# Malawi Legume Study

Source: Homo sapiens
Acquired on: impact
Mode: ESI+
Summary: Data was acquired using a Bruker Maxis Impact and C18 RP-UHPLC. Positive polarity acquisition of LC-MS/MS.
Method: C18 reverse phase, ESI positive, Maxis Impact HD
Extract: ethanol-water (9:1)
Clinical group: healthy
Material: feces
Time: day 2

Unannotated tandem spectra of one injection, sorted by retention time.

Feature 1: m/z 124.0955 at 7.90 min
```text
pico m/z 84.053, int. 100;
pico m/z 101.959, int. 81;
pico m/z 102.963, int. 45;
pico m/z 115.968, int. 40;
pico m/z 116.977, int. 34
```

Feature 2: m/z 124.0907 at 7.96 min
```text
pico m/z 84.052, int. 2;
pico m/z 84.955, int. 1;
pico m/z 97.083, int. 2;
pico m/z 115.951, int. 1;
pico m/z 124.093, int. 100
```

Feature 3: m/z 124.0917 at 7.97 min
```text
pico m/z 83.065, int. 2;
pico m/z 84.062, int. 3;
pico m/z 115.969, int. 5;
pico m/z 124.092, int. 100
```

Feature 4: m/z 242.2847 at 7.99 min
```text
pico m/z 85.107, int. 5;
pico m/z 90.983, int. 7;
pico m/z 107.974, int. 3;
pico m/z 116.986, int. 6;
pico m/z 118.965, int. 3;
pico m/z 159.082, int. 3;
pico m/z 184.896, int. 8;
pico m/z 223.213, int. 3;
pico m/z 238.914, int. 4;
pico m/z 242.287, int. 100
```

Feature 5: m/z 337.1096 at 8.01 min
```text
pico m/z 111.095, int. 9;
pico m/z 167.923, int. 8;
pico m/z 173.082, int. 4;
pico m/z 184.890, int. 4;
pico m/z 200.905, int. 5;
pico m/z 212.102, int. 4;
pico m/z 225.095, int. 8;
pico m/z 237.896, int. 6;
pico m/z 293.279, int. 5;
pico m/z 326.918, int. 4;
pico m/z 335.221, int. 8;
pico m/z 337.108, int. 100
```

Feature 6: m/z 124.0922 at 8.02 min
```text
pico m/z 83.067, int. 3;
pico m/z 115.969, int. 6;
pico m/z 116.976, int. 2;
pico m/z 124.092, int. 100
```

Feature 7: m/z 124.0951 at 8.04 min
```text
pico m/z 83.068, int. 4;
pico m/z 101.954, int. 4;
pico m/z 107.068, int. 5;
pico m/z 116.977, int. 4;
pico m/z 120.030, int. 7;
pico m/z 124.092, int. 100
```

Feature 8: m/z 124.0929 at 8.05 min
```text
pico m/z 115.971, int. 3;
pico m/z 116.966, int. 2;
pico m/z 124.093, int. 100
```

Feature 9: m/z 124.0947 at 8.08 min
```text
pico m/z 91.060, int. 3;
pico m/z 113.967, int. 4;
pico m/z 115.970, int. 6;
pico m/z 124.093, int. 100
```

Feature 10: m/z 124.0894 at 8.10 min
```text
pico m/z 83.066, int. 3;
pico m/z 116.978, int. 2;
pico m/z 124.092, int. 100
```

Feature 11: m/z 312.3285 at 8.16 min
```text
pico m/z 99.068, int. 7;
pico m/z 114.097, int. 9;
pico m/z 147.092, int. 5;
pico m/z 185.892, int. 5;
pico m/z 186.881, int. 6;
pico m/z 239.094, int. 6;
pico m/z 244.847, int. 10;
pico m/z 250.193, int. 7;
pico m/z 265.255, int. 8;
pico m/z 269.284, int. 7;
pico m/z 270.173, int. 8;
pico m/z 270.289, int. 6;
pico m/z 277.277, int. 5;
pico m/z 310.310, int. 9;
pico m/z 312.330, int. 100
```

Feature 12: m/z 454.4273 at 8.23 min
```text
pico m/z 81.077, int. 5;
pico m/z 123.121, int. 5;
pico m/z 138.133, int. 15;
pico m/z 166.127, int. 28;
pico m/z 184.137, int. 44;
pico m/z 185.141, int. 10;
pico m/z 203.141, int. 6;
pico m/z 268.304, int. 18;
pico m/z 270.319, int. 37;
pico m/z 271.321, int. 20;
pico m/z 284.823, int. 6;
pico m/z 353.073, int. 5;
pico m/z 385.045, int. 6;
pico m/z 408.419, int. 16;
pico m/z 409.428, int. 7;
pico m/z 436.356, int. 11;
pico m/z 436.412, int. 100;
pico m/z 437.418, int. 23;
pico m/z 438.420, int. 6;
pico m/z 451.383, int. 11;
pico m/z 452.379, int. 13;
pico m/z 454.432, int. 66
```

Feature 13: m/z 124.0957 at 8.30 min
```text
pico m/z 83.068, int. 2;
pico m/z 85.058, int. 1;
pico m/z 96.076, int. 1;
pico m/z 115.971, int. 1;
pico m/z 116.977, int. 2;
pico m/z 124.092, int. 100
```

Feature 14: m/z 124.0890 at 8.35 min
```text
pico m/z 83.068, int. 44;
pico m/z 84.053, int. 39;
pico m/z 108.069, int. 38;
pico m/z 115.972, int. 100
```

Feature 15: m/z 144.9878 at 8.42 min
```text
pico m/z 117.983, int. 5;
pico m/z 118.957, int. 5;
pico m/z 121.971, int. 100;
pico m/z 123.971, int. 5;
pico m/z 131.966, int. 20;
pico m/z 134.019, int. 7;
pico m/z 144.987, int. 21
```

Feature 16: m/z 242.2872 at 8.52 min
```text
pico m/z 155.982, int. 5;
pico m/z 169.107, int. 9;
pico m/z 177.970, int. 6;
pico m/z 184.895, int. 17;
pico m/z 214.115, int. 5;
pico m/z 216.908, int. 7;
pico m/z 238.882, int. 6;
pico m/z 242.287, int. 100
```

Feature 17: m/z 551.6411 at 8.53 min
```text
pico m/z 90.986, int. 63;
pico m/z 115.082, int. 63;
pico m/z 128.960, int. 77;
pico m/z 158.973, int. 87;
pico m/z 184.896, int. 100;
pico m/z 190.877, int. 70;
pico m/z 216.927, int. 70;
pico m/z 226.983, int. 87;
pico m/z 239.954, int. 60;
pico m/z 261.931, int. 83;
pico m/z 269.011, int. 100;
pico m/z 298.353, int. 80;
pico m/z 299.283, int. 67;
pico m/z 299.346, int. 63;
pico m/z 342.691, int. 70;
pico m/z 342.769, int. 83;
pico m/z 384.740, int. 90;
pico m/z 385.736, int. 60;
pico m/z 413.005, int. 70;
pico m/z 423.769, int. 60;
pico m/z 454.057, int. 80;
pico m/z 496.322, int. 83
```

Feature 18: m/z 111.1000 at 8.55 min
```text
pico m/z 79.006, int. 10;
pico m/z 88.011, int. 36;
pico m/z 89.007, int. 22;
pico m/z 96.018, int. 35;
pico m/z 96.995, int. 11;
pico m/z 97.016, int. 100;
pico m/z 98.002, int. 6;
pico m/z 100.019, int. 34;
pico m/z 102.958, int. 7;
pico m/z 106.020, int. 76;
pico m/z 107.018, int. 29;
pico m/z 107.884, int. 10;
pico m/z 109.027, int. 21;
pico m/z 111.097, int. 27
```

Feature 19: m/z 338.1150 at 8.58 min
```text
pico m/z 114.097, int. 50;
pico m/z 135.009, int. 52;
pico m/z 178.170, int. 41;
pico m/z 184.892, int. 50;
pico m/z 210.056, int. 68;
pico m/z 212.995, int. 43;
pico m/z 219.026, int. 45;
pico m/z 244.891, int. 59;
pico m/z 248.084, int. 50;
pico m/z 254.022, int. 48;
pico m/z 283.028, int. 48;
pico m/z 301.107, int. 50;
pico m/z 336.212, int. 41;
pico m/z 336.324, int. 43;
pico m/z 338.120, int. 100
```

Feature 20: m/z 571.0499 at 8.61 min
```text
pico m/z 140.072, int. 9;
pico m/z 184.896, int. 15;
pico m/z 201.960, int. 7;
pico m/z 223.100, int. 9;
pico m/z 235.919, int. 7;
pico m/z 270.282, int. 8;
pico m/z 273.190, int. 9;
pico m/z 285.819, int. 11;
pico m/z 300.289, int. 14;
pico m/z 301.302, int. 17;
pico m/z 332.826, int. 9;
pico m/z 336.926, int. 8;
pico m/z 420.792, int. 8;
pico m/z 446.711, int. 12;
pico m/z 457.906, int. 10;
pico m/z 507.258, int. 8;
pico m/z 522.693, int. 14;
pico m/z 534.268, int. 14;
pico m/z 561.059, int. 10;
pico m/z 567.479, int. 13;
pico m/z 568.562, int. 21;
pico m/z 571.049, int. 100
```

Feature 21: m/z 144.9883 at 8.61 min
```text
pico m/z 121.972, int. 100;
pico m/z 123.968, int. 3;
pico m/z 131.969, int. 21;
pico m/z 144.986, int. 37
```

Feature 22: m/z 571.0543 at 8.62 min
```text
pico m/z 80.956, int. 15;
pico m/z 86.066, int. 8;
pico m/z 107.970, int. 9;
pico m/z 117.099, int. 13;
pico m/z 145.095, int. 8;
pico m/z 162.913, int. 10;
pico m/z 184.896, int. 20;
pico m/z 186.127, int. 14;
pico m/z 188.066, int. 9;
pico m/z 238.124, int. 11;
pico m/z 244.171, int. 10;
pico m/z 267.178, int. 12;
pico m/z 282.292, int. 24;
pico m/z 283.030, int. 9;
pico m/z 283.290, int. 12;
pico m/z 300.291, int. 22;
pico m/z 366.131, int. 12;
pico m/z 398.838, int. 9;
pico m/z 412.787, int. 10;
pico m/z 414.777, int. 13;
pico m/z 568.572, int. 51;
pico m/z 571.058, int. 100
```

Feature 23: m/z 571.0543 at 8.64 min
```text
pico m/z 200.955, int. 6;
pico m/z 215.146, int. 14;
pico m/z 221.231, int. 10;
pico m/z 226.958, int. 6;
pico m/z 251.889, int. 8;
pico m/z 282.244, int. 7;
pico m/z 286.815, int. 6;
pico m/z 300.281, int. 9;
pico m/z 320.952, int. 7;
pico m/z 328.304, int. 7;
pico m/z 353.810, int. 6;
pico m/z 414.291, int. 6;
pico m/z 435.353, int. 6;
pico m/z 447.803, int. 6;
pico m/z 482.754, int. 6;
pico m/z 503.357, int. 6;
pico m/z 509.385, int. 7;
pico m/z 535.931, int. 6;
pico m/z 565.843, int. 6;
pico m/z 568.560, int. 19;
pico m/z 569.550, int. 9;
pico m/z 571.052, int. 100
```

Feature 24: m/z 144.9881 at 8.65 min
```text
pico m/z 103.963, int. 5;
pico m/z 121.973, int. 100;
pico m/z 123.974, int. 4;
pico m/z 131.965, int. 16;
pico m/z 133.964, int. 2;
pico m/z 144.986, int. 34
```

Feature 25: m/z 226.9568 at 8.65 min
```text
pico m/z 90.983, int. 100;
pico m/z 117.994, int. 12;
pico m/z 158.963, int. 7;
pico m/z 161.975, int. 29;
pico m/z 162.981, int. 12;
pico m/z 179.981, int. 6;
pico m/z 181.968, int. 6;
pico m/z 184.990, int. 5;
pico m/z 185.206, int. 5;
pico m/z 186.131, int. 8;
pico m/z 203.002, int. 12
```

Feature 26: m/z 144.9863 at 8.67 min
```text
pico m/z 117.966, int. 3;
pico m/z 117.987, int. 5;
pico m/z 121.973, int. 100;
pico m/z 122.980, int. 3;
pico m/z 123.972, int. 9;
pico m/z 131.966, int. 16;
pico m/z 132.971, int. 2;
pico m/z 144.987, int. 25
```

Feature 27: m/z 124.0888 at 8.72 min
```text
pico m/z 83.070, int. 3;
pico m/z 84.049, int. 1;
pico m/z 102.965, int. 1;
pico m/z 107.065, int. 1;
pico m/z 115.971, int. 2;
pico m/z 116.979, int. 1;
pico m/z 124.092, int. 100
```

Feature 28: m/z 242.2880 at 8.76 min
```text
pico m/z 85.110, int. 12;
pico m/z 136.990, int. 3;
pico m/z 160.013, int. 4;
pico m/z 161.113, int. 5;
pico m/z 181.046, int. 5;
pico m/z 184.864, int. 4;
pico m/z 184.891, int. 5;
pico m/z 199.230, int. 4;
pico m/z 201.979, int. 6;
pico m/z 217.791, int. 5;
pico m/z 242.286, int. 100
```

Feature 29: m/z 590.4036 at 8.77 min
```text
pico m/z 151.016, int. 8;
pico m/z 184.892, int. 16;
pico m/z 186.112, int. 8;
pico m/z 190.904, int. 9;
pico m/z 216.929, int. 10;
pico m/z 233.181, int. 8;
pico m/z 244.172, int. 13;
pico m/z 256.038, int. 8;
pico m/z 284.814, int. 21;
pico m/z 294.937, int. 10;
pico m/z 352.791, int. 10;
pico m/z 359.117, int. 8;
pico m/z 384.736, int. 8;
pico m/z 421.230, int. 8;
pico m/z 456.853, int. 9;
pico m/z 499.760, int. 9;
pico m/z 576.553, int. 8;
pico m/z 587.554, int. 100;
pico m/z 588.411, int. 9;
pico m/z 588.457, int. 15;
pico m/z 588.552, int. 62;
pico m/z 590.400, int. 71
```

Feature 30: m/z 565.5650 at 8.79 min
```text
pico m/z 111.119, int. 9;
pico m/z 158.963, int. 22;
pico m/z 184.893, int. 10;
pico m/z 226.956, int. 17;
pico m/z 281.297, int. 12;
pico m/z 282.245, int. 12;
pico m/z 282.283, int. 100;
pico m/z 299.310, int. 30;
pico m/z 300.302, int. 10;
pico m/z 309.329, int. 11;
pico m/z 310.260, int. 12;
pico m/z 310.316, int. 92;
pico m/z 311.314, int. 21;
pico m/z 327.308, int. 11;
pico m/z 327.342, int. 10;
pico m/z 328.341, int. 21;
pico m/z 330.889, int. 10;
pico m/z 352.806, int. 22;
pico m/z 353.814, int. 10;
pico m/z 364.995, int. 9;
pico m/z 563.381, int. 13;
pico m/z 565.557, int. 58
```
